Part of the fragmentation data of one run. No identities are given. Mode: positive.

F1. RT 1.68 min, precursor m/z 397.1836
intense: 351.170 190.087. moderate: 352.177 191.092 164.074 133.972 118.067. faint: 353.956 313.953 182.050 151.982 146.094 130.066 115.961.

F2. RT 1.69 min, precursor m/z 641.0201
intense: 602.020. moderate: 603.026. faint: 622.034 604.020 582.011 542.009 540.011 518.004 497.981 477.987 455.994 355.052 343.187 227.958.

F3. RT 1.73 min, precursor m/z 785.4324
intense: 785.421 331.083. moderate: 332.081. faint: 644.008.

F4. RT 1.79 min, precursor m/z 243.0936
intense: 216.080 198.068 172.089. moderate: 200.083 170.074 145.076. faint: 217.083 199.072 173.091 171.075 157.068 155.052 130.065 103.055.

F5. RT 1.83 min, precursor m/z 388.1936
intense: 191.072 133.067. moderate: 353.149 163.080. faint: 370.178 354.157 221.091 216.068 192.065 179.068 174.072 173.060 162.063 112.091.

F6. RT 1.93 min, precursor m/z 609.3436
intense: 222.115. moderate: 293.189 223.118 207.155. faint: 593.297 592.347 428.271 427.278 371.200 343.209 301.152 165.095 165.059 110.096.

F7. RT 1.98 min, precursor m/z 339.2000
intense: 164.073 136.078. moderate: 182.083 165.080. faint: 272.135 201.048 167.025 160.043 156.103 101.064.

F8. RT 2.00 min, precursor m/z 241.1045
intense: 199.088 181.078. moderate: 200.090 182.081 155.067 154.067. faint: 145.072 130.075.

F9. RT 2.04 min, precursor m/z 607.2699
intense: 417.170 417.139 405.211 403.163 397.132 339.228 337.204 259.099 222.114 220.100 213.078.

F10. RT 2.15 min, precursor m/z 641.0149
intense: 602.021. moderate: 603.031 539.994 477.983. faint: 641.023 619.947 582.018 542.014 538.003 329.128 311.952 196.103 168.106 93.057.

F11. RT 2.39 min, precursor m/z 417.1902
intense: 188.072 107.050. moderate: 294.114 234.092 189.075 146.061 130.067. faint: 295.118 248.105 235.102 200.073.

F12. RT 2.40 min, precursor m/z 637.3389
intense: 344.173. moderate: 512.241 469.260 345.177 343.165. faint: 634.345 602.027 513.253 470.265 123.045.

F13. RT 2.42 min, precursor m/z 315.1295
intense: 149.060 133.067 123.045 107.050. moderate: 279.100 161.060 160.056 145.064 134.071 105.070. faint: 165.058 146.071 144.056 115.056.

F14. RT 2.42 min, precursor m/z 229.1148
intense: 186.104. moderate: 229.112 187.103 171.079 159.095 157.079. faint: 201.113 175.094 175.073 174.106 130.066 118.065 107.050 91.056.

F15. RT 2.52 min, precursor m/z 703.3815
intense: 701.365 700.386 644.014 622.028 542.328 541.310 207.059 136.076. moderate: 699.894 689.198.

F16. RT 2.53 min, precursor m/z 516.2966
intense: 395.144 391.303 347.138 201.163 187.148 177.114 166.096 147.083 133.089 93.073. moderate: 298.117 191.145 175.152 119.086.

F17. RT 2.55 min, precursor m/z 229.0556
intense: 157.066. moderate: 185.061 184.053 158.069 139.056 131.050 129.070 128.063. faint: 186.064 173.060 168.059 155.062 145.066 103.055.

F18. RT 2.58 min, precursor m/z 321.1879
intense: 168.103 150.092 136.077 108.081. moderate: 261.161 233.167 196.100 178.087 151.095 137.082 126.093. faint: 275.179 179.092 122.098.

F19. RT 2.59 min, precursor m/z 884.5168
intense: 867.499 866.497 801.797 474.360 414.336 396.325 253.187 168.102 147.116 147.061.

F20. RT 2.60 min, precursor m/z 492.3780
intense: 474.358. moderate: 475.362 128.072. faint: 476.365 299.240.

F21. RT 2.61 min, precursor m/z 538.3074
intense: 535.793 177.112 133.086 89.062. moderate: 535.274 313.154 310.108 283.172 205.088 203.130 180.105 160.077 144.080 107.050.

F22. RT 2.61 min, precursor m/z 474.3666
intense: 346.183 128.073. moderate: 472.278 471.255 456.346 347.192 345.189 299.231 180.101 179.092 169.101 140.106 133.102 129.075.

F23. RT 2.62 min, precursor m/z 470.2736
intense: 345.181. moderate: 346.186 166.090. faint: 347.191 344.170 303.168 285.155 271.144 180.104.

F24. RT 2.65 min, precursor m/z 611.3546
intense: 468.249. moderate: 594.328 593.331 469.251 344.174 343.168 301.159. faint: 611.347 486.259 470.265 345.169 329.154 302.159 194.085.

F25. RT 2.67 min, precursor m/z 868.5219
intense: 866.489 850.496 414.337 253.195 147.067 129.055. moderate: 852.516 851.502 722.456 271.208 254.199 147.122 124.117 114.087.

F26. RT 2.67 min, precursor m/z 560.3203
intense: 558.384 557.802 557.309 221.150 177.115 133.085 89.061. moderate: 558.318 543.276 525.287 283.176 188.105 147.047 133.066.

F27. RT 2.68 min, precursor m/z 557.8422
intense: 177.114 133.088. moderate: 486.096 420.228 331.175 277.095 251.083 221.146 199.097 195.132 147.042 136.078 117.093 89.061.

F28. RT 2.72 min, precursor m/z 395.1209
intense: 257.046. moderate: 377.104 258.047 245.045. faint: 378.105 337.196 269.046 268.116 261.043 246.049 229.054 133.065.

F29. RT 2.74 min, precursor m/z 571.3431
intense: 177.114 133.087. moderate: 437.238 283.181 221.142 134.094 89.062. faint: 523.271 463.244 435.214 331.176 243.119 188.109 178.122.

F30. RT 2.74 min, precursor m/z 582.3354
intense: 579.827 579.320 177.113 133.087 89.061. moderate: 580.308 558.010 287.147 283.180 221.144 207.053 179.118 166.092 144.077.

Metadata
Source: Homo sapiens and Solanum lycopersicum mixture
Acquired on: maXis
Serum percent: 0
Extract: 70/30 methanol/water, SPE Oasis HLB
Material: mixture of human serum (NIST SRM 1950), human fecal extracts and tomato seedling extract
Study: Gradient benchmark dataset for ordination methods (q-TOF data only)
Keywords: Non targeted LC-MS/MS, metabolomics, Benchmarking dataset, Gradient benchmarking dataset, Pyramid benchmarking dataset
